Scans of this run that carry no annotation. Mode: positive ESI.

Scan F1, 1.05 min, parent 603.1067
[218.0424, 16]
[227.0161, 37]
[392.0589, 100]

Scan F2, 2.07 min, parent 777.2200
[95.0490, 3]
[110.0600, 5]
[122.0600, 3]
[123.0440, 5]
[137.0471, 5]
[138.0549, 4]
[153.0542, 6]
[166.0499, 88]
[181.0368, 12]
[194.0447, 100]
[196.0603, 60]
[212.0553, 35]
[224.0554, 95]
[242.0657, 20]

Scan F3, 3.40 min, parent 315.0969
[217.0610, 100]
[315.0971, 22]

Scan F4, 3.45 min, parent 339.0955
[177.0545, 4]
[209.0322, 11]
[307.0681, 100]
[339.0954, 27]

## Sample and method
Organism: Zea mays, Bacillus subtilis
MS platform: Q-Exactive
Preparation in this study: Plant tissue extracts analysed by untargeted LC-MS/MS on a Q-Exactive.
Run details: time: time point T3; material: sprout
Dataset: Corn Time Laps II
